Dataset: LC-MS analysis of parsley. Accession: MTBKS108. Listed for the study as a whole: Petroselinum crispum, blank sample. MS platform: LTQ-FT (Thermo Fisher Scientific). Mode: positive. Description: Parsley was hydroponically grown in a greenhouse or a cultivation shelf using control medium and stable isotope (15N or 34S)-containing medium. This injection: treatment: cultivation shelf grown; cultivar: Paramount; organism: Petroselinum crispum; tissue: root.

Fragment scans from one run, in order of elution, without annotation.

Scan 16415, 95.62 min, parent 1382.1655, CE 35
{797.418, 41}
{875.616, 34}
{914.270, 43}
{1068.864, 63}
{1151.445, 75}
{1298.188, 50}
{1332.143, 100}
{1342.082, 38}

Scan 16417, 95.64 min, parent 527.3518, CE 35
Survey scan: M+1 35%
{341.376, 11}
{355.288, 13}
{357.268, 10}
{359.292, 10}
{373.308, 14}
{387.365, 11}
{397.249, 10}
{401.330, 18}
{429.321, 16}
{439.443, 11}
{467.484, 100}
{484.933, 35}
{485.534, 79}
{495.660, 13}
{498.545, 21}
{499.446, 22}
{508.487, 26}
{509.419, 53}

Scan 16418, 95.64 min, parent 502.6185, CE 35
{247.270, 7}
{295.261, 7}
{342.287, 7}
{354.340, 17}
{375.451, 9}
{409.664, 17}
{427.446, 8}
{428.333, 23}
{438.744, 8}
{443.378, 7}
{444.422, 10}
{452.134, 7}
{453.188, 11}
{460.524, 9}
{466.117, 9}
{471.079, 13}
{484.468, 100}
{485.473, 37}

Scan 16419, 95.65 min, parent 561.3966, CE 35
{273.299, 19}
{313.151, 14}
{331.252, 52}
{333.254, 19}
{389.400, 95}
{390.382, 35}
{447.419, 100}
{448.348, 20}
{485.469, 27}
{486.399, 13}
{489.581, 10}
{501.493, 12}
{503.531, 45}
{504.470, 25}
{530.403, 27}
{543.728, 87}
{544.531, 66}
{545.416, 12}

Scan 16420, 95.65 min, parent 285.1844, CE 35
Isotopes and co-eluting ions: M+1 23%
{117.021, 21}
{127.011, 11}
{128.992, 9}
{131.068, 16}
{143.057, 9}
{145.017, 100}
{146.054, 17}
{148.972, 47}
{155.047, 10}
{157.037, 26}
{158.160, 11}
{159.026, 32}
{171.130, 9}
{173.090, 10}
{182.042, 14}
{183.035, 20}
{201.076, 15}
{243.163, 20}

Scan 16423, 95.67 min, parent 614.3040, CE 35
{251.229, 12}
{334.326, 21}
{337.307, 15}
{352.380, 25}
{489.266, 22}
{521.503, 11}
{539.407, 25}
{543.352, 23}
{552.549, 12}
{554.646, 13}
{567.654, 25}
{568.441, 23}
{570.424, 12}
{577.377, 12}
{586.744, 16}
{595.429, 100}
{596.461, 97}
{597.337, 59}

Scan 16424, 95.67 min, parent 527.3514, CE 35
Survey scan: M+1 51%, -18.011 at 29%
{329.395, 8}
{355.413, 10}
{359.254, 16}
{369.402, 11}
{373.318, 8}
{383.313, 15}
{399.478, 8}
{401.413, 9}
{428.434, 9}
{429.506, 8}
{439.468, 9}
{467.435, 100}
{483.466, 10}
{485.416, 96}
{498.787, 15}
{499.525, 19}
{508.505, 26}
{509.422, 56}

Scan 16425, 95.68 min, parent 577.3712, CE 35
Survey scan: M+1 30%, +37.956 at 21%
{331.301, 10}
{345.265, 10}
{407.185, 11}
{419.460, 10}
{448.222, 8}
{449.454, 8}
{485.471, 13}
{488.369, 9}
{489.360, 9}
{503.334, 14}
{517.583, 24}
{519.527, 22}
{531.139, 15}
{533.456, 13}
{541.571, 9}
{549.569, 10}
{558.680, 49}
{559.508, 100}

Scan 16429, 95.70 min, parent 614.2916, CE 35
{307.381, 11}
{352.299, 26}
{355.286, 11}
{397.257, 13}
{484.216, 13}
{495.507, 14}
{499.414, 21}
{525.353, 18}
{530.997, 13}
{553.537, 26}
{555.374, 13}
{567.582, 47}
{568.555, 18}
{577.696, 12}
{583.513, 12}
{595.582, 100}
{596.500, 53}
{597.474, 57}

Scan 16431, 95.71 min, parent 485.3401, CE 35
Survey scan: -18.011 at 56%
{257.048, 13}
{273.168, 12}
{341.316, 15}
{343.346, 19}
{357.394, 16}
{359.279, 28}
{369.372, 14}
{373.434, 23}
{383.464, 13}
{386.408, 18}
{387.375, 37}
{397.260, 15}
{401.421, 17}
{425.292, 14}
{439.378, 15}
{457.525, 84}
{466.377, 18}
{467.413, 100}

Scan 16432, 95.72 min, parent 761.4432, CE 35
{409.386, 97}
{532.800, 10}
{549.172, 21}
{550.343, 13}
{565.413, 46}
{567.539, 13}
{582.761, 24}
{583.536, 99}
{632.803, 11}
{676.107, 12}
{676.777, 10}
{701.501, 12}
{714.684, 13}
{717.716, 12}
{725.537, 11}
{742.722, 42}
{743.686, 100}
{744.650, 13}

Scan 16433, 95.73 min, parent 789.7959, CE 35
{487.394, 9}
{587.440, 9}
{601.495, 9}
{615.714, 12}
{629.413, 14}
{645.691, 9}
{727.434, 10}
{729.671, 22}
{739.362, 12}
{743.541, 25}
{745.250, 14}
{745.879, 17}
{753.715, 15}
{757.276, 65}
{770.952, 9}
{771.582, 100}
{772.586, 12}
{781.471, 10}

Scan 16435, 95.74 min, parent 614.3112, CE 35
{352.186, 20}
{421.481, 15}
{440.699, 15}
{483.399, 15}
{485.416, 12}
{515.125, 13}
{539.297, 19}
{550.463, 15}
{553.512, 27}
{555.549, 19}
{567.589, 25}
{568.364, 16}
{577.088, 17}
{581.549, 20}
{583.347, 14}
{595.479, 100}
{596.555, 86}
{597.390, 34}

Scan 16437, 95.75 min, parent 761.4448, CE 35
{327.029, 6}
{409.325, 86}
{521.539, 6}
{547.496, 9}
{549.405, 14}
{551.624, 6}
{565.462, 49}
{567.487, 21}
{583.504, 100}
{589.577, 7}
{632.530, 6}
{676.459, 17}
{716.778, 6}
{717.647, 10}
{725.525, 15}
{742.451, 7}
{743.549, 71}
{744.423, 13}

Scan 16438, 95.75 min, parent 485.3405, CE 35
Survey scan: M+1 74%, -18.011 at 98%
{287.233, 12}
{341.408, 11}
{343.422, 14}
{357.340, 12}
{359.371, 41}
{369.296, 15}
{371.315, 11}
{373.393, 26}
{383.301, 11}
{385.475, 10}
{386.320, 13}
{387.458, 46}
{397.440, 12}
{427.378, 11}
{449.411, 11}
{454.403, 11}
{457.399, 68}
{467.384, 100}

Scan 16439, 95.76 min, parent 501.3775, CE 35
{225.242, 3}
{255.246, 3}
{333.182, 3}
{335.249, 5}
{341.333, 3}
{353.252, 27}
{370.861, 7}
{403.258, 3}
{409.396, 85}
{415.684, 4}
{429.207, 3}
{438.311, 3}
{455.332, 5}
{457.538, 4}
{459.380, 3}
{465.294, 2}
{482.587, 16}
{483.433, 100}

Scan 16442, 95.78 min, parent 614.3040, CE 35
{334.190, 14}
{339.203, 17}
{352.274, 14}
{463.133, 20}
{465.507, 15}
{467.325, 16}
{475.738, 14}
{500.153, 15}
{550.250, 16}
{553.533, 33}
{567.562, 36}
{568.552, 29}
{576.823, 21}
{577.539, 27}
{585.690, 17}
{595.593, 100}
{596.570, 61}
{597.389, 46}

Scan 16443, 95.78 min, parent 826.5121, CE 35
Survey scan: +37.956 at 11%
{413.425, 18}
{421.244, 12}
{469.695, 17}
{534.420, 18}
{568.511, 11}
{642.300, 16}
{646.093, 16}
{657.405, 100}
{658.591, 65}
{724.513, 20}
{767.556, 13}
{768.973, 29}
{780.856, 12}
{789.715, 16}
{790.855, 12}
{807.832, 70}
{808.571, 92}
{809.545, 12}

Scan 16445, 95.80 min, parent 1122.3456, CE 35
{575.363, 26}
{633.375, 22}
{678.141, 17}
{702.875, 18}
{743.968, 21}
{778.048, 50}
{833.132, 16}
{877.836, 22}
{878.466, 17}
{890.261, 58}
{891.106, 18}
{970.234, 17}
{990.142, 100}
{991.052, 60}
{1078.664, 17}
{1092.665, 19}
{1103.320, 21}
{1122.354, 80}

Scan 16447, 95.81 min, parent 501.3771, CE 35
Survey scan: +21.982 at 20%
{236.280, 4}
{317.325, 5}
{329.383, 3}
{335.274, 6}
{353.264, 31}
{369.363, 5}
{371.214, 9}
{409.439, 95}
{426.150, 5}
{427.371, 63}
{438.157, 4}
{443.524, 6}
{455.417, 4}
{465.262, 4}
{469.285, 4}
{473.401, 5}
{482.852, 43}
{483.468, 100}

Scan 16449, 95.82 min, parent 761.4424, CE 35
{409.321, 100}
{547.261, 5}
{549.521, 9}
{565.556, 20}
{566.490, 4}
{567.539, 6}
{583.475, 63}
{608.591, 5}
{615.174, 4}
{631.604, 6}
{658.356, 6}
{672.975, 4}
{701.659, 5}
{714.622, 4}
{717.630, 6}
{742.601, 13}
{743.543, 41}
{744.426, 7}

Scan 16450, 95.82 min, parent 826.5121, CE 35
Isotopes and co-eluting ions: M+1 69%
{308.955, 19}
{459.395, 28}
{515.444, 18}
{567.438, 31}
{570.743, 22}
{593.629, 38}
{608.168, 23}
{653.364, 20}
{657.510, 100}
{658.372, 20}
{659.703, 30}
{732.664, 18}
{782.153, 26}
{783.050, 19}
{794.646, 31}
{807.493, 65}
{808.614, 88}
{809.668, 33}

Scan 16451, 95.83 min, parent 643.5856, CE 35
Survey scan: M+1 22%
{273.230, 10}
{394.187, 9}
{399.465, 9}
{491.772, 9}
{513.306, 11}
{527.412, 9}
{568.583, 10}
{581.401, 10}
{583.511, 24}
{585.470, 14}
{597.069, 8}
{607.511, 8}
{611.562, 8}
{613.448, 20}
{624.186, 12}
{625.386, 100}
{626.426, 9}
{643.593, 13}

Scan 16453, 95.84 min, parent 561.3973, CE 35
{273.244, 19}
{331.314, 50}
{333.263, 27}
{389.442, 96}
{403.244, 28}
{447.403, 85}
{448.479, 22}
{460.542, 19}
{473.493, 26}
{485.499, 29}
{501.442, 24}
{503.403, 53}
{505.424, 21}
{528.804, 26}
{529.412, 70}
{530.395, 35}
{542.520, 34}
{543.471, 100}

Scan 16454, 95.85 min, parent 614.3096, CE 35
{337.398, 19}
{425.267, 25}
{510.949, 22}
{525.696, 21}
{545.461, 17}
{550.403, 18}
{551.172, 25}
{554.156, 31}
{555.428, 22}
{567.531, 28}
{568.520, 17}
{569.450, 20}
{570.898, 16}
{577.434, 17}
{583.429, 22}
{595.498, 100}
{596.491, 80}
{597.287, 51}

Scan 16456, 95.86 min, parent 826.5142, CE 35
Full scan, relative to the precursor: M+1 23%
{379.205, 15}
{499.448, 14}
{550.465, 14}
{557.641, 13}
{568.268, 16}
{569.598, 12}
{657.443, 76}
{658.509, 25}
{683.725, 12}
{764.600, 13}
{765.690, 33}
{768.860, 15}
{779.919, 16}
{780.854, 14}
{781.678, 21}
{782.569, 14}
{807.578, 31}
{808.580, 100}

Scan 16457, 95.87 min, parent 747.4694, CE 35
{403.409, 10}
{535.468, 11}
{537.615, 6}
{546.375, 5}
{547.503, 6}
{549.598, 8}
{575.602, 11}
{601.607, 9}
{618.649, 6}
{631.558, 5}
{701.319, 7}
{702.224, 5}
{703.622, 10}
{711.620, 8}
{712.503, 5}
{728.602, 11}
{729.592, 100}
{730.698, 8}

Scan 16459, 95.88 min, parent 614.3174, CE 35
{293.111, 16}
{365.272, 13}
{429.359, 22}
{454.483, 13}
{483.389, 16}
{485.392, 16}
{546.363, 13}
{550.477, 16}
{553.341, 15}
{554.576, 14}
{555.595, 16}
{567.623, 29}
{568.897, 15}
{577.696, 18}
{582.345, 18}
{595.472, 100}
{596.625, 67}
{597.482, 68}

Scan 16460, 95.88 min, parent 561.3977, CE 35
{273.211, 12}
{331.312, 28}
{333.405, 14}
{389.349, 65}
{390.367, 14}
{403.379, 22}
{427.432, 28}
{447.471, 74}
{448.458, 13}
{485.435, 21}
{497.362, 15}
{499.525, 13}
{501.396, 35}
{503.528, 38}
{529.381, 95}
{530.555, 13}
{542.411, 19}
{543.456, 100}

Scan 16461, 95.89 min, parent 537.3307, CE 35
{182.223, 8}
{257.089, 8}
{267.302, 28}
{297.350, 13}
{311.159, 100}
{349.300, 12}
{365.241, 8}
{379.420, 9}
{390.479, 9}
{391.394, 31}
{407.432, 8}
{408.489, 9}
{425.314, 8}
{479.415, 13}
{492.499, 10}
{518.389, 23}
{519.414, 66}
{520.420, 15}

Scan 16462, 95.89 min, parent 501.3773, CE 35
{195.023, 3}
{311.242, 3}
{335.356, 7}
{341.124, 8}
{353.316, 24}
{370.863, 8}
{385.183, 5}
{399.367, 3}
{409.448, 89}
{413.149, 3}
{427.351, 51}
{441.489, 3}
{443.488, 9}
{455.322, 5}
{465.486, 4}
{473.304, 5}
{483.357, 100}
{484.262, 3}

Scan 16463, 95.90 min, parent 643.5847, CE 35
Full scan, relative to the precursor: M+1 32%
{383.334, 13}
{421.479, 14}
{424.048, 16}
{437.121, 13}
{505.463, 13}
{531.443, 22}
{545.646, 21}
{583.546, 22}
{585.500, 24}
{596.761, 14}
{597.438, 16}
{599.552, 30}
{607.106, 14}
{613.492, 14}
{614.963, 21}
{625.034, 82}
{625.741, 100}
{626.783, 32}

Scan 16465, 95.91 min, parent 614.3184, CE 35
{275.220, 12}
{483.185, 13}
{484.435, 17}
{525.598, 29}
{530.601, 13}
{531.669, 19}
{539.461, 14}
{553.374, 29}
{564.410, 12}
{567.692, 29}
{568.734, 15}
{569.490, 16}
{570.689, 13}
{581.467, 13}
{583.490, 15}
{595.505, 100}
{596.423, 83}
{597.467, 62}

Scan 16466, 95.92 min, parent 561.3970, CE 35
{273.206, 15}
{291.349, 18}
{331.356, 33}
{333.310, 12}
{388.783, 15}
{389.412, 50}
{403.177, 18}
{447.471, 41}
{485.447, 23}
{501.338, 23}
{503.464, 38}
{515.680, 15}
{525.443, 21}
{529.347, 64}
{530.297, 29}
{533.454, 13}
{542.680, 33}
{543.546, 100}

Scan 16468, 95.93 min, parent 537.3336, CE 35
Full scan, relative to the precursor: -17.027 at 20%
{182.175, 9}
{251.018, 8}
{267.318, 24}
{297.298, 20}
{311.218, 100}
{349.413, 7}
{355.367, 10}
{363.393, 9}
{373.433, 7}
{391.409, 17}
{408.404, 13}
{463.427, 7}
{477.404, 18}
{479.295, 26}
{491.412, 18}
{501.410, 9}
{518.548, 26}
{519.463, 55}

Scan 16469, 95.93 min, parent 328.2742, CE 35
{129.013, 9}
{131.004, 5}
{143.015, 7}
{213.230, 9}
{214.079, 4}
{227.224, 6}
{228.112, 5}
{249.265, 7}
{250.255, 5}
{271.200, 33}
{272.214, 13}
{281.139, 6}
{282.211, 4}
{291.265, 7}
{292.269, 6}
{299.199, 6}
{309.235, 100}
{310.261, 97}

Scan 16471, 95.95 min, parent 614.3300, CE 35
{415.170, 15}
{423.459, 14}
{439.488, 16}
{483.452, 22}
{485.405, 15}
{525.470, 16}
{539.467, 16}
{553.377, 24}
{555.487, 19}
{565.445, 19}
{567.670, 49}
{568.919, 24}
{577.640, 21}
{578.468, 20}
{582.477, 14}
{595.490, 100}
{596.543, 98}
{597.470, 76}

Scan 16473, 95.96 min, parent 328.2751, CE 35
{94.975, 5}
{121.089, 6}
{128.991, 8}
{143.143, 5}
{199.180, 6}
{213.055, 9}
{214.188, 7}
{227.102, 6}
{228.221, 7}
{249.215, 9}
{250.278, 7}
{271.269, 29}
{272.167, 14}
{281.257, 6}
{291.281, 5}
{299.316, 5}
{309.219, 89}
{310.276, 100}

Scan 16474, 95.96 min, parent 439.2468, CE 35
{323.187, 12}
{333.272, 6}
{349.355, 7}
{351.254, 18}
{361.377, 9}
{363.433, 5}
{377.339, 6}
{379.256, 100}
{381.414, 6}
{391.359, 8}
{393.181, 10}
{395.390, 23}
{403.352, 5}
{407.335, 6}
{409.326, 7}
{411.271, 7}
{421.341, 51}
{422.228, 8}

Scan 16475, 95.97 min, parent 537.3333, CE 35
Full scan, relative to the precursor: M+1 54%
{257.182, 9}
{267.170, 25}
{282.314, 5}
{297.249, 14}
{311.180, 100}
{373.293, 4}
{391.298, 18}
{405.204, 6}
{463.408, 6}
{476.403, 5}
{477.431, 11}
{491.491, 10}
{501.406, 5}
{505.293, 9}
{509.622, 5}
{518.512, 19}
{519.478, 51}
{520.448, 8}

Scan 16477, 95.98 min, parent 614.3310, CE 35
{425.308, 15}
{485.525, 18}
{550.428, 27}
{551.326, 11}
{553.468, 11}
{554.300, 13}
{555.479, 13}
{556.372, 11}
{564.260, 12}
{567.859, 35}
{568.892, 15}
{577.428, 12}
{578.270, 14}
{582.470, 15}
{583.499, 13}
{595.403, 100}
{596.326, 79}
{597.367, 51}

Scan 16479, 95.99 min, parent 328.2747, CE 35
{121.119, 5}
{129.010, 8}
{143.096, 6}
{155.057, 5}
{199.099, 7}
{213.065, 9}
{227.125, 7}
{228.119, 6}
{249.115, 7}
{250.295, 7}
{271.169, 36}
{272.242, 18}
{281.230, 4}
{282.305, 5}
{291.286, 5}
{300.261, 5}
{309.253, 85}
{310.332, 100}

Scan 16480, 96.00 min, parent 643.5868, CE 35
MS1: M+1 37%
{263.160, 11}
{291.267, 10}
{391.405, 10}
{408.970, 17}
{418.215, 10}
{451.285, 11}
{539.490, 9}
{580.329, 10}
{583.610, 18}
{585.949, 14}
{597.634, 14}
{598.709, 10}
{609.813, 10}
{611.531, 14}
{615.090, 18}
{624.781, 47}
{625.570, 100}
{626.484, 23}

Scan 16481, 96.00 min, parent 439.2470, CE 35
{237.166, 5}
{267.222, 5}
{323.277, 12}
{349.325, 11}
{351.320, 10}
{361.362, 10}
{363.356, 6}
{377.314, 6}
{379.292, 100}
{381.391, 11}
{391.328, 5}
{393.352, 9}
{395.224, 27}
{407.203, 8}
{411.451, 7}
{420.500, 15}
{421.335, 54}
{422.286, 6}

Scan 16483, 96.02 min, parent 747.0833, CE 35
{311.080, 9}
{349.363, 14}
{477.376, 9}
{533.540, 12}
{576.541, 9}
{595.375, 14}
{623.225, 12}
{631.512, 23}
{684.616, 9}
{685.630, 19}
{687.001, 16}
{700.549, 19}
{703.318, 11}
{710.936, 13}
{718.674, 17}
{728.508, 66}
{729.474, 100}
{730.716, 15}

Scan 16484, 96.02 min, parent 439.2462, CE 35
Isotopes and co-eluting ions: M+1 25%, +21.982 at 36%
{323.322, 11}
{337.242, 4}
{349.303, 9}
{351.409, 11}
{361.350, 10}
{377.374, 5}
{379.324, 100}
{381.259, 7}
{391.373, 7}
{393.275, 7}
{395.316, 23}
{403.383, 6}
{407.374, 5}
{409.133, 5}
{411.299, 4}
{420.408, 16}
{421.303, 49}
{422.348, 7}

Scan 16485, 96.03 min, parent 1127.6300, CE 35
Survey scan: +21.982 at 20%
{379.373, 48}
{533.650, 33}
{659.659, 29}
{671.923, 30}
{713.619, 58}
{717.639, 29}
{737.485, 44}
{794.368, 41}
{827.901, 49}
{952.540, 27}
{964.451, 49}
{997.797, 71}
{1067.037, 43}
{1083.577, 94}
{1084.218, 84}
{1108.325, 43}
{1109.251, 56}
{1127.628, 100}

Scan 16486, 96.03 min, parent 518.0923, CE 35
{197.076, 10}
{295.345, 13}
{309.180, 10}
{352.281, 10}
{359.341, 10}
{387.331, 13}
{403.286, 10}
{411.466, 20}
{429.431, 12}
{431.312, 16}
{443.258, 11}
{471.374, 21}
{475.477, 11}
{485.284, 12}
{486.406, 41}
{487.332, 18}
{499.412, 100}
{500.419, 60}

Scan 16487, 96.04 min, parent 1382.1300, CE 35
{627.278, 29}
{739.859, 100}
{935.724, 17}
{957.217, 40}
{1042.991, 57}
{1062.986, 60}
{1137.045, 30}
{1226.214, 23}
{1321.178, 18}
{1323.305, 38}
{1363.367, 34}

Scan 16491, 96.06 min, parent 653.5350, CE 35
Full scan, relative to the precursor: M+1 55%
{272.178, 7}
{273.109, 8}
{387.243, 4}
{401.368, 3}
{403.368, 7}
{425.190, 3}
{439.419, 4}
{443.415, 3}
{465.257, 3}
{521.261, 11}
{523.498, 4}
{599.786, 6}
{607.477, 7}
{617.249, 7}
{618.262, 5}
{634.856, 19}
{635.637, 100}
{636.612, 5}

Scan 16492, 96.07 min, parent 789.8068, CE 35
{279.233, 10}
{349.282, 17}
{393.232, 10}
{417.369, 28}
{492.276, 10}
{563.456, 28}
{615.445, 14}
{629.755, 17}
{662.602, 12}
{727.692, 27}
{729.585, 17}
{733.740, 13}
{743.628, 29}
{745.556, 45}
{753.734, 11}
{757.579, 18}
{771.562, 100}
{772.451, 21}

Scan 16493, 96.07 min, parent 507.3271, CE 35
{171.070, 12}
{243.203, 31}
{259.102, 14}
{287.282, 18}
{381.310, 100}
{382.188, 12}
{419.367, 20}
{421.404, 87}
{433.424, 19}
{439.314, 17}
{447.357, 30}
{449.528, 23}
{461.403, 13}
{463.437, 12}
{470.741, 12}
{488.558, 33}
{489.460, 90}
{498.129, 13}

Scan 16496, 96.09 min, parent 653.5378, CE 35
{271.195, 9}
{273.209, 7}
{323.399, 6}
{383.395, 3}
{387.260, 3}
{389.455, 4}
{425.147, 4}
{439.268, 5}
{517.491, 4}
{521.061, 8}
{523.480, 4}
{579.425, 6}
{599.558, 4}
{617.552, 5}
{618.784, 4}
{634.708, 19}
{635.615, 100}
{636.524, 5}

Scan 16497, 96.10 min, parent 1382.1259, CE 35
{736.670, 100}
{962.894, 62}
{1102.780, 64}
{1122.592, 82}
{1252.850, 38}
{1363.130, 40}
{1364.362, 27}

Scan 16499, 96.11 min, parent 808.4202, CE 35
{500.483, 18}
{558.407, 43}
{560.608, 21}
{584.384, 14}
{586.436, 13}
{612.544, 16}
{630.367, 14}
{661.397, 14}
{679.656, 14}
{687.539, 29}
{705.377, 17}
{715.370, 25}
{733.521, 52}
{746.625, 20}
{762.660, 16}
{772.635, 20}
{789.794, 34}
{790.711, 100}

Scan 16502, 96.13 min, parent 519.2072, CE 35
{271.226, 6}
{371.272, 100}
{372.333, 8}
{431.345, 6}
{437.174, 2}
{461.445, 4}
{469.320, 3}
{483.383, 3}
{487.312, 6}
{500.456, 8}
{501.506, 12}

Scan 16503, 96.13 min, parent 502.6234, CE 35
{219.072, 3}
{300.113, 3}
{374.353, 3}
{379.266, 3}
{393.691, 3}
{409.297, 4}
{410.434, 6}
{428.341, 3}
{444.427, 4}
{445.378, 4}
{456.291, 6}
{461.549, 3}
{466.461, 4}
{467.319, 5}
{471.319, 3}
{475.489, 3}
{484.402, 33}
{485.319, 100}

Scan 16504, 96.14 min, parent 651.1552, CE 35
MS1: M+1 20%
{271.108, 100}
{313.219, 3}
{433.346, 3}
{475.200, 4}
{519.267, 58}
{547.554, 2}
{565.017, 4}
{577.263, 3}
{591.498, 4}
{601.594, 3}
{605.121, 2}
{607.183, 3}
{614.764, 3}
{619.693, 2}
{632.533, 13}
{633.601, 18}

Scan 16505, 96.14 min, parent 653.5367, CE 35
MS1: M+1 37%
{271.032, 6}
{272.170, 9}
{273.050, 6}
{323.234, 5}
{386.920, 4}
{401.327, 4}
{403.326, 14}
{407.320, 7}
{521.109, 9}
{523.393, 4}
{592.933, 5}
{593.634, 4}
{595.371, 7}
{599.673, 5}
{617.524, 5}
{634.910, 28}
{635.626, 100}
{636.603, 8}

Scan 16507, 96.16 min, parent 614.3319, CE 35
{341.340, 12}
{369.301, 13}
{417.258, 11}
{425.212, 13}
{455.229, 14}
{481.296, 11}
{485.371, 15}
{540.682, 11}
{553.379, 21}
{554.446, 11}
{555.460, 15}
{564.663, 12}
{567.490, 12}
{568.350, 29}
{579.576, 15}
{595.428, 100}
{596.494, 61}
{597.550, 50}

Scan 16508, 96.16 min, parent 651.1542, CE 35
{271.147, 100}
{403.177, 2}
{433.227, 9}
{475.190, 4}
{519.178, 70}
{520.502, 2}
{563.385, 3}
{565.206, 7}
{577.471, 3}
{590.769, 2}
{591.510, 4}
{604.786, 3}
{615.526, 4}
{632.561, 18}
{633.669, 13}

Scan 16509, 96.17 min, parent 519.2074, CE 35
{271.069, 4}
{371.241, 100}
{372.413, 7}
{459.454, 3}
{461.378, 4}
{487.463, 2}
{500.525, 5}
{501.575, 7}

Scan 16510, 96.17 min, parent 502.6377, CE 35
{355.420, 6}
{376.371, 3}
{410.425, 6}
{426.683, 7}
{428.227, 7}
{435.141, 5}
{441.870, 3}
{442.516, 8}
{443.542, 4}
{444.437, 4}
{448.367, 4}
{456.384, 4}
{457.778, 5}
{466.219, 3}
{467.390, 5}
{471.113, 4}
{484.661, 64}
{485.464, 100}

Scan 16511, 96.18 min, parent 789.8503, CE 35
{417.271, 21}
{483.418, 10}
{563.503, 14}
{598.428, 13}
{611.673, 15}
{629.545, 30}
{643.339, 11}
{659.593, 10}
{689.690, 10}
{710.049, 11}
{729.822, 18}
{731.483, 16}
{732.763, 10}
{743.260, 17}
{757.614, 20}
{771.534, 100}
{772.529, 16}
{789.842, 19}

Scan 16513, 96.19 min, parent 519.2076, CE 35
{271.029, 3}
{371.271, 100}
{372.408, 5}
{487.239, 3}
{500.427, 4}
{501.408, 5}

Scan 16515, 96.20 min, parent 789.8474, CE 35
{385.251, 13}
{387.130, 12}
{417.455, 32}
{535.554, 11}
{538.174, 15}
{563.622, 24}
{611.655, 20}
{629.406, 11}
{645.643, 12}
{701.254, 15}
{716.471, 11}
{727.579, 13}
{742.697, 13}
{745.093, 26}
{745.871, 12}
{757.712, 12}
{771.619, 100}
{772.605, 28}

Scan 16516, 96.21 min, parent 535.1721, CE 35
{229.114, 23}
{406.338, 11}
{433.526, 10}
{447.455, 16}
{457.383, 10}
{473.289, 16}
{475.580, 28}
{476.425, 16}
{477.348, 36}
{479.450, 10}
{489.169, 24}
{491.563, 18}
{499.533, 26}
{502.697, 12}
{503.576, 14}
{505.484, 19}
{516.480, 47}
{517.364, 100}

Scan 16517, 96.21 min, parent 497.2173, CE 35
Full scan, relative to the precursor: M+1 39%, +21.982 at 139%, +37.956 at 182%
{148.977, 80}
{166.944, 30}
{184.182, 21}
{230.942, 21}
{248.981, 80}
{251.162, 12}
{325.238, 16}
{331.067, 57}
{349.148, 76}
{396.991, 28}
{409.498, 14}
{423.349, 14}
{437.371, 12}
{439.341, 21}
{451.195, 12}
{465.331, 26}
{478.432, 100}
{479.368, 78}

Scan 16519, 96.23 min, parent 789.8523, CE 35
{417.159, 30}
{431.049, 10}
{509.322, 11}
{541.733, 10}
{549.696, 19}
{563.484, 20}
{593.352, 21}
{611.540, 28}
{629.505, 18}
{631.349, 10}
{644.547, 11}
{729.666, 20}
{733.424, 12}
{757.671, 18}
{761.604, 30}
{771.702, 100}
{773.656, 10}
{789.856, 22}

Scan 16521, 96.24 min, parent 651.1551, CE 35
{271.118, 100}
{402.928, 3}
{433.178, 4}
{519.164, 60}
{546.306, 2}
{565.216, 4}
{591.556, 4}
{593.599, 2}
{614.856, 4}
{619.596, 2}
{632.544, 16}
{633.542, 20}

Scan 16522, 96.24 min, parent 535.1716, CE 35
{363.144, 16}
{403.291, 11}
{419.504, 11}
{431.389, 11}
{447.286, 15}
{461.431, 10}
{474.470, 13}
{475.461, 18}
{476.435, 13}
{477.368, 22}
{488.441, 15}
{491.499, 15}
{499.130, 24}
{506.355, 12}
{507.440, 26}
{516.454, 58}
{517.448, 100}
{519.353, 10}

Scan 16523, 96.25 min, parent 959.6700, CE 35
{385.179, 34}
{513.071, 29}
{553.794, 27}
{579.774, 41}
{633.648, 25}
{713.591, 24}
{747.956, 19}
{781.712, 19}
{783.236, 23}
{787.763, 21}
{793.832, 21}
{829.916, 22}
{895.243, 25}
{899.549, 54}
{913.223, 31}
{913.956, 37}
{941.401, 100}
{942.853, 24}

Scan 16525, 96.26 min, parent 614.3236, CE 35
{227.147, 12}
{270.161, 12}
{311.105, 11}
{398.834, 11}
{461.064, 17}
{485.531, 11}
{521.451, 11}
{526.199, 11}
{539.642, 13}
{553.250, 25}
{567.643, 28}
{568.437, 17}
{569.900, 21}
{570.638, 16}
{581.520, 26}
{595.425, 83}
{596.568, 100}
{597.487, 27}

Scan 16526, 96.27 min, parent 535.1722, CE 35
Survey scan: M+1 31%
{353.404, 10}
{377.207, 11}
{403.362, 11}
{433.225, 11}
{445.911, 10}
{447.273, 18}
{473.507, 10}
{474.943, 19}
{476.728, 21}
{477.517, 26}
{488.707, 14}
{489.481, 18}
{490.360, 13}
{491.390, 11}
{499.477, 17}
{503.130, 16}
{516.468, 75}
{517.547, 100}
